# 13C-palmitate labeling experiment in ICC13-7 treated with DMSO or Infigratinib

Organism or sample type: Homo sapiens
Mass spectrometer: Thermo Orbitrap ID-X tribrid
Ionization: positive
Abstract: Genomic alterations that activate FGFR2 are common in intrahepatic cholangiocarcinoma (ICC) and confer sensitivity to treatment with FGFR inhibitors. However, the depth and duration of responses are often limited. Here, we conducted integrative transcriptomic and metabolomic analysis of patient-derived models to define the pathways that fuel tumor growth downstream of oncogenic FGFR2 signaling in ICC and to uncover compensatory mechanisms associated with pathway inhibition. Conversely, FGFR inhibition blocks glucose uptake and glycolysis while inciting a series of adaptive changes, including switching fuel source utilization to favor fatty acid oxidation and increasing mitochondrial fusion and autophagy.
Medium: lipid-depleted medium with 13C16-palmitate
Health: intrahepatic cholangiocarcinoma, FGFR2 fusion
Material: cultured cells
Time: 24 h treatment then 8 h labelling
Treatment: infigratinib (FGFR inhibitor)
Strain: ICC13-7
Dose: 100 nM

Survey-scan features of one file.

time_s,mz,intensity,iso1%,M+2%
596,430.153,5.6e3,-,-
596,404.149,4.6e3,-,-
596,411.190,4.4e3,-,-
596,428.382,4.3e3,-,-
601,422.205,3.5e5,13,4
601,404.195,1.6e5,14,-
601,413.164,1.2e5,12,-
601,430.191,8.5e4,22,-
601,409.201,6.4e4,-,-
601,413.184,6.0e4,20,41
601,436.221,4.7e4,16,-
601,425.139,4.1e4,-,-
601,425.184,3.9e4,-,-
601,405.101,3.9e4,-,-
601,432.226,3.8e4,-,-
601,419.150,3.3e4,20,32
601,429.246,2.1e4,-,-
601,412.168,2.1e4,-,-
601,416.192,2.1e4,33,100
601,401.184,2.0e4,22,-
601,423.205,2.0e4,46,84
601,427.136,1.9e4,-,-
601,427.180,1.8e4,17,-
601,406.174,1.7e4,-,-
601,439.071,1.6e4,-,-
601,431.384,1.3e4,-,-
601,431.185,1.3e4,-,-
601,428.217,1.2e4,-,-
601,420.190,1.0e4,-,-
601,400.244,9.2e3,-,-
601,403.218,9.0e3,-,-
601,414.196,8.4e3,-,-
601,424.191,8.3e3,-,-
601,414.142,7.9e3,-,-
601,405.194,7.6e3,-,-
601,435.217,7.4e3,-,-
601,435.131,7.0e3,-,-
601,436.191,6.7e3,-,-
601,414.164,6.1e3,-,-
601,427.216,5.2e3,-,-
601,402.215,5.2e3,-,-
601,431.150,5.1e3,-,-
601,419.316,4.7e3,-,-
601,387.124,4.1e3,-,-
601,416.157,3.7e3,-,-
601,395.154,3.2e3,13,-
601,377.143,2.2e3,11,-
601,369.113,2.1e3,16,-
601,205.104,1.6e3,-,-
605,427.161,2.3e6,13,3
605,435.146,1.8e5,15,4
605,405.134,1.1e5,11,-
605,428.160,8.4e4,-,-
605,411.129,7.4e4,14,-
605,410.153,6.9e4,-,-
605,434.150,4.6e4,-,-
605,415.216,3.9e4,21,-
605,402.196,2.0e4,-,-
605,410.149,2.0e4,-,-
605,411.147,1.6e4,17,-
605,416.175,1.5e4,-,-
605,432.207,1.4e4,-,-
605,428.175,1.2e4,-,-
605,404.201,1.1e4,-,-
605,436.146,1.1e4,-,-
605,425.145,9.8e3,-,-
605,404.231,9.4e3,-,-
605,407.151,7.2e3,-,-
605,422.247,6.5e3,-,-
605,421.687,6.1e3,-,-
605,438.174,5.9e3,-,-
605,420.144,5.9e3,-,-
605,437.110,5.9e3,-,-
605,415.136,5.3e3,-,-
605,439.219,5.0e3,-,-
605,406.211,4.9e3,-,-
605,419.131,4.8e3,-,-
605,400.127,4.1e3,-,-
605,389.121,1.2e3,13,-
610,402.179,3.5e4,-,-
610,403.180,2.6e4,-,-
610,432.116,1.3e4,-,-
610,429.122,1.1e4,-,-
610,423.075,9.6e3,-,-
610,432.147,7.0e3,-,-
610,439.200,6.1e3,-,-
610,417.377,5.1e3,-,-
610,434.258,4.8e3,-,-
614,401.200,6.2e4,8,-
614,404.175,2.5e4,22,-
614,429.110,2.0e4,-,-
614,413.200,1.7e4,-,-
614,408.238,1.6e4,-,-
614,409.131,1.6e4,-,-
614,407.173,1.4e4,-,-
614,426.136,1.1e4,-,-
614,428.194,1.0e4,-,-
614,423.182,1.0e4,-,-
614,409.270,8.2e3,-,-
614,430.210,7.9e3,-,-
614,426.184,7.4e3,-,-
614,426.143,7.4e3,-,-
614,435.093,6.0e3,-,-
614,438.271,5.7e3,-,-
614,416.195,5.7e3,-,-
614,405.141,4.7e3,-,-
614,400.128,2.8e3,-,-
619,411.111,1.6e4,-,-
619,430.161,1.5e4,-,-
619,420.198,1.4e4,-,-
619,421.185,1.4e4,-,-
619,436.175,1.1e4,-,-
619,412.178,1.1e4,-,-
619,409.686,6.7e3,-,-
619,434.186,6.5e3,-,-
619,430.168,5.6e3,-,-
619,413.147,3.7e3,-,-
624,433.201,1.5e6,12,-
624,409.150,4.9e5,15,3
624,408.149,1.6e5,13,2
624,426.160,8.6e4,-,-
624,407.153,4.3e4,22,47
624,422.165,3.1e4,-,-
624,416.373,2.1e4,-,-
624,425.163,2.0e4,-,-
624,421.169,9.7e3,-,-
624,439.179,6.3e3,-,-
624,401.139,4.5e3,-,-
624,416.183,3.3e3,-,-
628,412.115,5.6e4,25,-
628,409.185,3.5e4,-,-
628,439.201,1.4e4,37,-
628,406.182,1.1e4,-,-
628,406.064,1.0e4,-,-
628,436.342,6.7e3,-,-
628,405.236,5.9e3,-,-
628,425.195,4.9e3,-,-
628,437.150,3.8e3,-,-
633,407.131,4.5e4,-,-
633,403.185,2.1e4,30,-
633,414.122,1.7e4,33,20
633,406.191,6.9e3,-,-
633,435.153,5.9e3,-,-
633,417.134,4.9e3,-,-
633,434.247,4.3e3,-,-
633,406.223,2.9e3,-,-
633,277.137,2.0e3,-,-
637,421.201,9.5e5,-,-
637,434.198,5.8e4,14,-
637,422.199,4.1e4,-,-
637,431.107,1.1e4,-,-
637,425.090,3.9e3,-,-
637,407.203,3.7e3,-,-
637,349.169,1.9e3,14,-
642,428.110,4.2e4,-,-
642,435.208,3.0e4,17,-
642,430.116,1.0e4,-,-
642,361.169,6.3e3,10,2
642,373.169,3.9e3,10,-
642,289.137,3.7e3,9,-
642,301.137,1.7e3,8,-
646,400.211,1.5e4,-,-
646,405.155,1.5e4,-,-
646,426.195,5.0e3,-,-
656,400.115,2.8e5,26,6
656,402.122,1.3e5,31,19
656,422.097,4.9e4,-,-
656,414.131,4.8e4,17,-
656,434.053,4.6e4,22,43
656,408.169,2.5e4,-,-
656,404.180,2.2e4,-,-
656,436.059,2.0e4,-,-
656,416.137,1.5e4,-,-
656,429.110,1.4e4,41,-
656,424.104,1.3e4,-,-
656,416.080,1.1e4,-,-
656,438.055,6.5e3,-,-
656,401.101,4.4e3,-,-
660,427.161,9.1e5,12,3
660,410.099,1.5e5,21,24
660,423.110,1.1e5,-,-
660,418.155,7.7e4,-,-
660,422.114,3.1e4,-,-
660,428.160,2.8e4,-,-
660,432.170,2.0e4,-,-
660,429.122,1.5e4,-,-
660,417.158,1.5e4,30,-
660,432.144,1.3e4,-,-
660,420.180,1.3e4,-,-
660,411.111,1.3e4,-,-
660,433.175,1.3e4,-,-
660,438.156,9.9e3,-,-
660,414.113,9.4e3,-,-
660,400.144,6.6e3,-,-
660,426.073,5.4e3,-,-
660,407.125,4.9e3,-,-
660,431.120,4.6e3,-,-
660,402.246,3.5e3,-,-
660,436.149,3.3e3,-,-
660,432.081,2.9e3,-,-
660,401.262,2.5e3,-,-
665,436.175,1.6e6,15,4
665,409.150,2.6e5,12,5
665,404.195,6.7e4,16,-
665,439.101,3.2e4,-,-
665,416.206,3.0e4,-,-
665,402.190,9.5e3,-,-
665,427.149,7.6e3,45,-
665,407.138,6.5e3,-,-
665,407.173,6.4e3,-,-
665,417.271,6.4e3,-,-
665,400.244,5.6e3,-,-
665,425.196,4.8e3,-,-
665,405.101,3.6e3,-,-
665,432.245,3.5e3,-,-
665,400.175,3.1e3,-,-
665,428.174,2.8e3,-,-
665,400.127,2.7e3,-,-
665,401.170,2.6e3,-,-
665,431.249,2.5e3,-,-
665,412.137,2.5e3,-,-
665,439.382,2.0e3,-,-
665,425.097,1.7e3,-,-
670,406.128,5.5e5,23,4
670,408.135,1.7e5,35,19
670,431.155,8.9e4,-,-
670,417.209,7.4e4,12,19
670,427.186,2.4e4,-,-
670,413.165,2.3e4,-,-
670,430.191,2.1e4,29,-
670,413.184,2.1e4,20,-
670,415.216,1.6e4,-,-
670,401.122,1.4e4,-,-
670,401.206,1.1e4,-,-
670,413.140,9.9e3,17,-
670,425.206,9.5e3,-,-
670,418.131,5.1e3,-,-
670,412.168,5.0e3,35,-
670,255.101,4.3e3,6,6
670,429.195,4.0e3,-,-
670,411.203,3.8e3,-,-
670,418.230,2.1e3,-,-
675,434.180,3.4e5,15,3
675,427.136,9.3e3,-,-
675,401.184,6.9e3,-,-
675,427.167,5.5e3,-,-
675,406.138,4.7e3,-,-
675,436.150,3.6e3,-,-
675,433.226,3.0e3,-,-
675,406.120,3.0e3,-,-
675,401.139,2.5e3,-,-
675,404.220,2.0e3,-,-
675,438.271,1.7e3,-,-
675,395.154,1.0e3,20,-
679,424.138,4.9e4,37,5
679,406.133,2.0e4,-,-
679,426.145,1.5e4,-,-
679,419.150,1.3e4,25,44
679,410.167,6.9e3,-,-
679,420.047,3.6e3,-,-
679,417.195,3.3e3,-,-
679,409.189,2.9e3,-,-
679,437.110,2.7e3,-,-
679,405.144,2.6e3,-,-
684,401.214,2.6e4,33,44
684,415.253,3.0e3,-,-
684,432.208,1.3e3,-,-
689,403.230,2.4e4,-,-
689,418.210,1.1e4,-,-
689,437.224,2.8e3,-,-
689,431.249,2.2e3,-,-
689,430.211,2.2e3,-,-
694,404.112,8.5e3,-,-
694,422.123,6.1e3,-,-
694,410.177,4.2e3,-,-
694,423.166,4.0e3,-,-
694,422.043,2.3e3,-,-
694,422.212,2.3e3,-,-
700,425.142,5.1e3,-,-
704,408.143,8.3e5,-,-
704,410.150,2.5e5,35,19
704,430.125,3.1e4,-,-
704,414.211,8.8e3,-,-
704,402.133,6.3e3,-,-
704,430.230,5.7e3,-,-
704,420.226,2.1e3,-,-
709,406.137,4.8e4,-,-
709,258.110,4.5e4,-,-
709,280.092,1.5e3,9,-
714,401.159,5.0e4,21,-
714,338.050,9.9e3,-,-
714,340.047,8.0e3,-,-
714,336.053,5.1e3,-,-
714,342.044,3.3e3,-,-
714,285.047,1.3e3,-,-
714,396.944,1.1e3,-,-
719,410.159,3.0e4,-,-
719,411.162,2.9e4,40,-
719,437.188,6.2e3,-,-
728,413.089,2.2e4,-,-
728,438.146,1.1e4,-,-
732,405.209,9.4e4,14,-
732,418.155,4.7e4,-,-
732,404.168,4.3e4,12,-
732,419.150,2.2e4,21,32
732,405.107,2.1e4,-,-
732,423.110,2.1e4,-,-
732,439.065,1.5e4,-,-
732,369.158,9.7e3,14,4
732,413.083,9.0e3,-,-
732,427.089,8.5e3,-,-
732,414.178,8.3e3,-,-
732,400.144,8.1e3,-,-
732,401.214,6.0e3,-,-
732,351.147,5.9e3,-,-
732,414.065,4.9e3,-,-
732,422.123,4.6e3,-,-
732,387.124,3.6e3,15,34
732,419.214,3.5e3,-,-
732,422.114,3.4e3,-,-
732,387.168,2.6e3,21,-
732,365.163,2.5e3,-,-
732,369.113,1.8e3,-,-
732,383.173,1.4e3,12,9
737,427.161,1.6e6,14,3
737,409.150,3.8e5,14,4
737,422.205,1.7e5,14,5
737,428.160,5.0e4,-,-
737,434.150,4.4e4,16,108
737,436.221,3.1e4,28,-
737,410.150,2.4e4,45,9
737,432.226,2.1e4,13,-
737,401.184,1.2e4,-,-
737,413.139,1.1e4,39,43
737,400.098,1.0e4,36,-
737,407.173,9.6e3,-,-
737,416.373,9.2e3,42,-
737,419.144,8.6e3,-,-
737,433.201,8.5e3,-,-
737,419.133,7.2e3,-,-
737,411.129,5.3e3,-,-
737,421.054,4.9e3,-,-
737,437.126,4.4e3,-,-
737,418.662,4.2e3,84,-
737,431.235,3.7e3,-,-
737,408.368,2.6e3,-,-
742,434.144,9.3e5,35,5
742,401.150,1.1e5,17,-
742,405.134,8.2e4,11,35
742,403.195,5.1e4,22,67
742,413.184,4.2e4,17,11
742,400.152,2.6e4,-,-
742,425.139,2.5e4,-,-
742,425.184,2.2e4,23,-
742,437.101,1.6e4,-,-
742,423.205,1.5e4,21,-
742,402.163,1.3e4,-,-
742,416.133,1.0e4,42,-
742,432.220,8.6e3,-,-
742,402.210,8.5e3,-,-
742,409.135,7.8e3,-,-
742,439.147,5.3e3,-,-
742,420.226,4.9e3,-,-
742,429.122,4.8e3,-,-
742,425.195,4.6e3,-,-
742,422.212,4.4e3,-,-
742,432.152,4.0e3,-,-
742,409.169,3.3e3,-,-
742,431.149,3.1e3,-,-
742,415.067,3.0e3,-,-
742,402.179,3.0e3,-,-
746,404.195,2.2e5,16,4
746,422.136,1.2e5,-,-
746,417.165,6.4e4,13,6
746,427.165,2.6e4,-,-
746,401.158,2.2e4,-,-
746,418.210,2.0e4,-,-
746,430.247,1.4e4,-,-
746,417.156,1.2e4,-,-
746,427.136,1.1e4,-,-
746,400.244,7.7e3,-,-
746,411.114,6.4e3,-,-
746,409.189,5.6e3,-,-
746,437.110,4.2e3,-,-
746,420.136,4.0e3,-,-
746,416.178,3.7e3,-,-
746,437.221,3.2e3,-,-
746,426.096,3.2e3,-,-
746,418.149,3.1e3,-,-
746,413.190,3.0e3,-,-
746,428.148,3.0e3,-,-
746,434.168,2.9e3,-,-
746,416.222,2.4e3,-,-
751,412.113,5.4e5,11,-
751,413.165,1.7e5,14,4
751,430.191,1.5e5,12,5
751,428.037,1.2e5,-,-
751,420.128,9.8e4,-,-
751,415.091,5.5e4,12,-
751,420.190,4.6e4,10,-
